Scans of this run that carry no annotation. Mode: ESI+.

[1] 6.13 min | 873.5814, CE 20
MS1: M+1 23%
873.5791:86 871.5730:49 596.2836:3 595.2827:20 594.2785:88 593.2747:100 592.2689:28 535.2617:10 534.2586:52 533.2538:50

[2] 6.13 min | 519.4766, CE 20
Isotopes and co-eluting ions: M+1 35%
519.4767:100 379.1982:2 351.2997:1 323.2593:1 281.2053:1 237.1470:1 151.0775:1 139.0373:2 127.0367:1 111.0101:1

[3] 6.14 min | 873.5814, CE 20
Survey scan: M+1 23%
873.5807:84 871.5746:52 596.2833:3 595.2813:20 594.2789:92 593.2740:100 592.2674:26 535.2599:11 534.2580:50 533.2546:47

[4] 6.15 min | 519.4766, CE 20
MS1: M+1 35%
519.4758:100 295.2165:1 281.2148:1 253.1821:1 239.1627:1 225.1482:1 183.1122:1 163.1166:1 145.0985:1 111.0057:3

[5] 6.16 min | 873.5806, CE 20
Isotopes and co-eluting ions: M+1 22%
873.5793:83 871.5737:48 596.2839:4 595.2835:19 594.2785:88 593.2744:100 592.2690:26 535.2607:11 534.2581:47 533.2550:47

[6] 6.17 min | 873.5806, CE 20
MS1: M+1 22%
873.5808:80 871.5739:51 596.2869:3 595.2830:20 594.2798:85 593.2755:100 592.2688:28 535.2623:11 534.2588:48 533.2556:47

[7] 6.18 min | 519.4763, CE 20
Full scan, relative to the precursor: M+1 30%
519.4796:100 511.3726:1 427.4483:1 380.3191:2 351.2913:2 253.1827:2 201.1696:1 189.1673:1 139.0415:2 113.0268:2

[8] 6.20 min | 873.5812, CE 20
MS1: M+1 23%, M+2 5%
873.5803:89 871.5714:57 596.2828:3 595.2822:19 594.2786:88 593.2740:100 592.2681:24 535.2595:11 534.2582:48 533.2548:50

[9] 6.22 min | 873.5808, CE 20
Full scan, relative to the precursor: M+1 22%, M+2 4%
873.5789:83 871.5746:47 596.2874:3 595.2830:21 594.2787:87 593.2759:100 592.2681:24 535.2634:12 534.2571:48 533.2556:47

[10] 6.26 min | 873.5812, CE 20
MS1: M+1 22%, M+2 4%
873.5804:71 871.5765:44 596.2778:3 595.2809:22 594.2802:81 593.2764:100 592.2694:22 535.2610:9 534.2572:37 533.2555:42

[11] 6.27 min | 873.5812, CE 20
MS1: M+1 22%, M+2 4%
873.5809:50 871.5703:31 596.2803:4 595.2820:23 594.2786:100 593.2748:96 592.2707:20 535.2574:6 534.2581:28 533.2562:31

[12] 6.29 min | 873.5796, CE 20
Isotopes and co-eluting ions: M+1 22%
873.5803:35 871.5756:32 596.2856:3 595.2829:21 594.2797:89 593.2756:100 592.2671:22 535.2590:6 534.2592:21 533.2565:25

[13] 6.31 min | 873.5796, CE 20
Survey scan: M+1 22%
873.5786:33 871.5734:25 596.2844:3 595.2797:22 594.2773:92 593.2743:100 592.2676:20 535.2597:4 534.2585:19 533.2527:25

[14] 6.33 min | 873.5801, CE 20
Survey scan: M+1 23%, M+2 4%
873.5782:33 871.5716:19 596.2852:3 595.2790:23 594.2772:100 593.2731:92 592.2676:19 535.2585:5 534.2578:20 533.2539:21

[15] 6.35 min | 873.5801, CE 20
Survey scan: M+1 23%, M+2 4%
873.5811:35 871.5751:18 596.2834:4 595.2822:25 594.2786:100 593.2738:95 592.2681:20 535.2582:5 534.2587:22 533.2542:21

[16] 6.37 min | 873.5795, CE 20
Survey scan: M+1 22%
873.5776:32 871.5709:25 596.2856:3 595.2800:20 594.2789:89 593.2733:100 592.2650:22 535.2629:4 534.2568:20 533.2545:25

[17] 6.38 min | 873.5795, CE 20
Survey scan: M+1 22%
873.5776:34 871.5728:26 596.2819:3 595.2835:18 594.2780:80 593.2741:100 592.2719:20 535.2561:3 534.2578:17 533.2551:22

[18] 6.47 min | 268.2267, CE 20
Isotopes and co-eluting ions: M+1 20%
179.0815:75 154.9660:61 115.0678:100

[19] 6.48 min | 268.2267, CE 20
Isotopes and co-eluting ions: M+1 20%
254.1157:100 141.1012:34

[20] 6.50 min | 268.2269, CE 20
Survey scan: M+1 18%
187.1496:47 179.0902:100 178.0794:59 161.0159:63 147.1206:49 137.0608:43 121.1072:59 105.0667:43

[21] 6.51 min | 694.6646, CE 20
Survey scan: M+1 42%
694.6749:78 677.6703:53 676.6714:96 676.6390:44 660.6227:39 659.5938:100 659.5746:34 367.3241:36 298.2555:38 262.2534:52

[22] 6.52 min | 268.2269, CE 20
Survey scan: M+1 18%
165.0494:100 149.1093:100

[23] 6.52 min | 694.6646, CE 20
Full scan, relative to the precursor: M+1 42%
677.6608:32 676.6637:63 660.6072:33 659.6215:31 659.5906:100 396.4113:20 367.3275:29 367.3081:21 298.2755:21 280.2639:29

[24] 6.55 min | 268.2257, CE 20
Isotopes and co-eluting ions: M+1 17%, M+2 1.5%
109.0613:100

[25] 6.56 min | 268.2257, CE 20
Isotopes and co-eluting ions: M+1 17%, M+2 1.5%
120.7171:96 109.0993:77 107.0779:100

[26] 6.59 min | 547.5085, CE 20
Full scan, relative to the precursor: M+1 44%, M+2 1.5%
547.5042:100 421.3515:1 239.1587:2 209.1200:2 191.1496:6 177.0946:1 171.1146:1 170.0327:1 149.0910:1 109.0983:2

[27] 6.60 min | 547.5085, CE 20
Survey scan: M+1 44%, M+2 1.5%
547.5079:100 449.4175:1 351.2871:1 281.2083:1 253.1902:1 225.1459:1 183.0959:1 153.0927:1 142.0705:1 111.0014:5

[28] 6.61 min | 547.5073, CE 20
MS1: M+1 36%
547.5082:100 463.4135:1 309.2418:1 281.2170:1 267.1969:1 254.1802:1 253.1835:2 153.0887:1 139.0392:1 127.0378:1

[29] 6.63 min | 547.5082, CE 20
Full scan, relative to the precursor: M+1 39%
547.5068:100 463.4086:1 407.3543:1 323.2617:1 267.1853:1 225.1487:1 209.1399:1 139.0369:1 111.0725:1 111.0081:1

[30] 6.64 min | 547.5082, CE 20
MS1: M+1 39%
547.5080:100 267.1945:1 253.1697:1 239.1623:1 225.1473:1 197.1089:1 195.0990:1

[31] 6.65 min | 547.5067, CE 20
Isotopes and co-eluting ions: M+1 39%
547.5070:100 323.2303:1 281.2119:1 265.8138:1 253.1795:1 225.1440:1 211.1322:1 153.0981:1 139.0387:1 111.0076:1

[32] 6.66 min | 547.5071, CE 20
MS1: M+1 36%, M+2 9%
547.5096:100 422.3802:1 338.6773:2 309.2394:1 253.1756:1 211.1406:2 195.1380:1 139.0419:1 127.0403:1 119.0865:1

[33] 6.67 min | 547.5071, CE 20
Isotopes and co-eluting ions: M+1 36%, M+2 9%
547.5078:100 380.3302:1 365.3099:2 309.2403:1 253.1858:1 239.1604:1 225.1478:1 139.1656:1 139.0455:1 111.0073:1

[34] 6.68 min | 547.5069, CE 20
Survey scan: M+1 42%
547.5078:100 545.5948:4 351.3011:1 251.2215:1 251.1581:2 239.1575:1 209.1160:1 139.0369:1 121.0966:1 111.0129:1

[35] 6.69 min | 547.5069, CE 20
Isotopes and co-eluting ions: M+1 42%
547.5098:100 393.3309:2 375.0791:3 323.2491:2 309.2185:4 295.2344:2 253.1678:2 139.0341:1 137.1363:2 127.0450:1

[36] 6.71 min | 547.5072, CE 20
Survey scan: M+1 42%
410.9758:40 309.2346:48 295.2140:76 251.2108:49 218.1752:37 211.1308:47 183.1061:49 139.0520:41 135.1149:52 111.0052:100

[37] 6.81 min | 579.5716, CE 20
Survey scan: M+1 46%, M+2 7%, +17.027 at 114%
340.3518:22 258.2551:31 257.2509:51 257.2267:24 239.2334:35 151.1505:29 123.1192:26 123.1109:24 111.1188:22 109.1015:100

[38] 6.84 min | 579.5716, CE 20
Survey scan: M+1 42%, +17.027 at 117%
324.3362:15 258.2491:19 257.2516:100 257.2414:47 239.2427:24 239.2316:17 211.1462:51 117.0938:23 109.1047:27 109.0954:96

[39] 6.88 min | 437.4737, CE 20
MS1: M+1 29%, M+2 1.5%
437.4781:63 383.3101:14 288.7903:23 280.1959:14 239.1428:20 161.0646:20 145.1009:40 113.1208:21 111.1156:100

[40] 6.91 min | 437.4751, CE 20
291.7805:37 252.0454:29 232.1785:37 218.8184:41 146.1060:100 111.1174:36 109.1052:37

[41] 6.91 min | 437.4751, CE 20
254.2893:74 200.8609:100 195.8968:59 111.1294:96 111.1146:43

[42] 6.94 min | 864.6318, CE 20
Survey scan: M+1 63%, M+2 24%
864.6419:45 833.6082:7 388.1928:7 267.0862:6 266.0853:100 265.0678:18 264.0702:92 135.1165:6 123.1204:6 109.1029:8

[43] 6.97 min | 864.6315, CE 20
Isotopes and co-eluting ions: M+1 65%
864.6346:43 320.1339:7 278.0902:8 267.0879:13 266.0845:100 265.0738:18 264.0704:90 149.1351:7 123.1206:7 109.0998:6

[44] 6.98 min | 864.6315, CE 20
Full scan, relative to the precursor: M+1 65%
864.6349:45 455.2379:8 267.0931:10 267.0797:9 266.0853:100 265.0712:18 264.0705:81 207.0711:8 121.0953:9 109.1012:11

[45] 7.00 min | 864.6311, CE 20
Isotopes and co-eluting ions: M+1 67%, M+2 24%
864.6245:49 456.2493:7 320.1271:6 266.0843:81 265.0713:11 264.0689:100 207.0809:9 175.1502:6 137.1357:7 121.1032:8

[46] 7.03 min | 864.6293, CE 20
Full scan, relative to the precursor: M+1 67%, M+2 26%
864.6329:40 577.3235:10 278.0784:14 268.0908:11 267.0822:61 266.0856:100 264.0677:95 263.9758:11 245.2108:17 182.0632:11

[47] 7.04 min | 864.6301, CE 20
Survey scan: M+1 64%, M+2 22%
729.4902:9 532.3452:10 266.0867:100 266.0688:48 264.0923:32 264.0716:69 204.0526:21 189.1642:9 163.1489:10 135.1156:22

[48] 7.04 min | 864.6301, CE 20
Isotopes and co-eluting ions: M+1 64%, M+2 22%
780.6066:9 523.2999:18 456.2371:13 328.1661:22 267.0901:10 266.0887:42 264.0692:100 204.0426:9 159.1193:14 149.1311:9

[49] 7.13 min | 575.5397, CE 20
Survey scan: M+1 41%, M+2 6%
575.5409:100 573.8432:1 449.3977:2 435.3853:1 394.3367:1 295.2217:1 267.1892:1 174.1417:1 107.0916:1 105.0699:1

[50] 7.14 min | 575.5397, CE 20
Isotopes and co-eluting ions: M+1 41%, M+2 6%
575.5354:100 505.4664:1 498.2394:1 279.1870:1 267.2032:2 253.1910:1 209.1277:1 197.1196:1 167.0717:2 111.0144:2

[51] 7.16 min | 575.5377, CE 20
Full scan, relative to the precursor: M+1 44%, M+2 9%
575.5367:100 519.4824:1 237.1778:1 225.1492:2 197.1214:2 197.0818:1 181.0855:1 163.1523:1 149.1019:3 121.1015:1

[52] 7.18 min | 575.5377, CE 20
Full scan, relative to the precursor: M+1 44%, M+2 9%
575.5374:100 365.3176:1 337.2828:1 197.1234:1 197.0848:1 177.1340:1 153.0617:1 141.0717:1 127.0394:2 107.0872:2

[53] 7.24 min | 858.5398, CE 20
858.5355:100 856.8186:3 842.4341:3 773.6026:2 750.6635:2 709.4823:7 707.4628:7 451.1586:2 450.1662:4 401.3744:7

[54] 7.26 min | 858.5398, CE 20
858.5388:100 789.7988:3 711.4623:5 709.4605:8 708.4953:3 708.4647:3 707.4955:4 707.4607:7 382.0916:3 314.1177:4

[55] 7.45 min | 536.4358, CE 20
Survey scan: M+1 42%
444.3853:78 293.2122:74 289.1806:88 201.1504:85 177.1655:84 171.1141:69 145.1006:84 143.0861:87 133.1029:79 119.0822:100

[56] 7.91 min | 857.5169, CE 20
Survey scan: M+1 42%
857.5172:100 855.5184:10 597.4615:1 559.4630:1 516.2523:2 313.0967:3 246.0369:3 244.0284:3 203.1048:1 135.9936:1

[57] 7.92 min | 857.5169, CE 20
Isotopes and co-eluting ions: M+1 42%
857.5150:100 855.5222:18 515.2012:1 381.0690:2 380.0506:2 310.0012:2 260.0490:2 246.0567:2 246.0305:2 244.0388:3

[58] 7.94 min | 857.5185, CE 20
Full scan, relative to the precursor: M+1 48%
857.5164:100 855.5438:9 855.4991:4 839.7104:7 314.1093:1 312.0068:1 246.0441:2 246.0346:2 244.0305:2 111.0580:1

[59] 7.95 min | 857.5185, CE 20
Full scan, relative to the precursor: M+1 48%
857.5188:100 855.5185:13 654.1573:1 314.1105:2 312.1107:1 312.0210:2 310.0063:1 246.0361:2 246.0236:1 244.0312:1

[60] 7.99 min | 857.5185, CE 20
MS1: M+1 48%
857.5168:100 855.5217:19 842.7426:3 841.7612:2 724.5045:1 380.0842:3 314.1048:2 312.0989:3 246.0373:3 244.0340:3

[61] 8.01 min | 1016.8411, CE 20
750.6016:29 749.6250:62 749.5873:25 407.3522:24 352.2934:100 203.1763:27 191.1072:97 163.1514:39 151.0748:97 149.1297:53

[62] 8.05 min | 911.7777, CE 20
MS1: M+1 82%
911.7683:100 853.7133:47 597.4766:44 559.9655:47 545.1870:47 493.0433:67 384.3319:73 228.1279:64 111.1136:53 110.1071:71

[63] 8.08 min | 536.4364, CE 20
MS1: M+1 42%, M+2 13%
444.3645:64 197.1364:72 195.1090:65 175.1534:87 173.1356:100 171.1185:66 157.0976:83 147.1133:78 133.0996:99 119.0858:95

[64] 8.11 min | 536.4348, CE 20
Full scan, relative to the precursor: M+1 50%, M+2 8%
444.3518:100 243.2046:83 209.1452:89 183.1194:94 157.1032:66 145.0995:76 121.0980:71 119.0842:73 107.0869:100 105.0736:95

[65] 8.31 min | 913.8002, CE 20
637.2180:87 599.5007:87 573.4636:59 561.1997:72 537.4332:54 400.3399:59 301.1873:72 224.0650:52 185.1329:100 102.0926:57

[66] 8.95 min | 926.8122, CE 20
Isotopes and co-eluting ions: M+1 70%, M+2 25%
926.8069:62 910.7816:23 909.7821:19 632.5613:40 631.5637:87 630.5360:19 629.5424:83 598.4858:41 597.4841:100 261.2243:19

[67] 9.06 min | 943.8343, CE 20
894.8181:100 892.8123:26 885.7992:26 629.5873:30 629.5323:25 601.5673:25 581.5452:23 379.2497:25 265.2709:23 121.1073:25

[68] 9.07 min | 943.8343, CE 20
887.5521:12 885.7894:100 651.4203:17 644.5519:10 614.5068:10 605.5696:11 601.5202:10 540.4847:10 180.1969:13 177.1587:12

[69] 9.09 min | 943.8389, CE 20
943.8340:80 885.7809:90 666.5781:100 629.5491:67 627.5150:87 601.4206:77 575.4944:73 545.1611:67 527.4896:60

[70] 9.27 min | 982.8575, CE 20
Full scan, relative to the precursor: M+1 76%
408.3800:30 408.3589:26 407.3662:100 231.2053:32 203.1852:25 177.1678:33 159.1274:32 149.1307:25 135.1192:42 121.1001:29

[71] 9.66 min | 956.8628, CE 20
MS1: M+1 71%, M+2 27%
956.8591:60 939.8258:14 660.5963:30 659.6115:25 659.5814:24 657.5823:17 631.5594:36 630.5536:32 629.5479:100 627.5367:24

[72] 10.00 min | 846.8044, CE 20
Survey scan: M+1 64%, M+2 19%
551.5701:79 551.5408:53 296.2541:46 189.1616:69 163.1435:61 149.1339:100 135.1228:45 121.1030:42 111.1186:42 109.1031:79

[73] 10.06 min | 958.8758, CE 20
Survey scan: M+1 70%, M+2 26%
958.8729:72 662.6163:38 661.6059:92 659.5870:26 632.5707:40 631.5836:36 631.5604:93 630.5557:57 629.5494:100 603.5352:23

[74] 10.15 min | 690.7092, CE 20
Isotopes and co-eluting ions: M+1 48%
263.2356:100 246.2309:19 245.2277:76 245.2163:55 179.1830:20 164.1445:26 149.1374:26 133.1111:19 111.1193:24 109.1034:20

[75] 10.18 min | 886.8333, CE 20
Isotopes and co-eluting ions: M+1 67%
619.6094:25 268.2258:32 217.1974:28 203.1822:24 161.1353:23 149.1363:100 135.1219:22 121.1050:28 109.1002:28 109.0926:25

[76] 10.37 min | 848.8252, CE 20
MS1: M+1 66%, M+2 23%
552.5508:42 551.5598:56 298.2709:46 217.1916:39 191.1820:45 151.1462:36 149.1308:100 135.1155:41 109.1006:38 107.0807:41

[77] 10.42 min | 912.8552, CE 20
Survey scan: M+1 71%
912.8659:20 379.3376:50 217.1895:25 189.1616:34 175.1459:18 161.1304:22 149.1270:100 121.1050:17 121.0982:22 109.1000:43

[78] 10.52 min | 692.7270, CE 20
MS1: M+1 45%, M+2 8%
666.7252:14 313.3096:18 258.2175:15 257.2523:43 257.2377:33 149.1429:20 149.1264:13 145.1313:10 135.1115:100 116.0833:12

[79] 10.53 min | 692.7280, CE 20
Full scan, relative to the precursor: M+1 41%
286.2870:41 285.2843:37 283.2564:100 258.2406:41 257.2565:93 257.2438:44 153.1257:31 125.1310:26 121.0993:37 111.1168:72

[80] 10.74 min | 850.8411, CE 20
553.5641:44 552.5667:47 551.5359:100 191.1845:26 190.1694:45 149.1299:29 137.1319:27 121.1020:79 109.1002:54 105.0694:31

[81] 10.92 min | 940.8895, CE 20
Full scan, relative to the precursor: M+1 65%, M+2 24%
630.6059:29 613.5675:39 217.1879:100 203.1747:38 163.1552:30 149.1382:42 149.1298:65 135.1164:40 121.1029:66 109.1037:37

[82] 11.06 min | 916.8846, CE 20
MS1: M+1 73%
619.6129:59 298.2704:45 217.1933:35 213.1172:26 191.1804:52 189.1680:50 121.1016:64 111.1194:32 111.1104:25 109.1030:100

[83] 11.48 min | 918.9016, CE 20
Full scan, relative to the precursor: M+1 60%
636.6409:44 217.1981:63 161.1258:39 149.1343:77 147.1022:39 139.1516:37 135.1189:39 121.1033:50 121.0948:38 109.1042:100

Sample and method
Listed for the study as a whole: Arabidopsis thaliana, Oryza sativa, Solanum melongena, blank sample
Mass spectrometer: Waters XEVO-G2QTOF
Project: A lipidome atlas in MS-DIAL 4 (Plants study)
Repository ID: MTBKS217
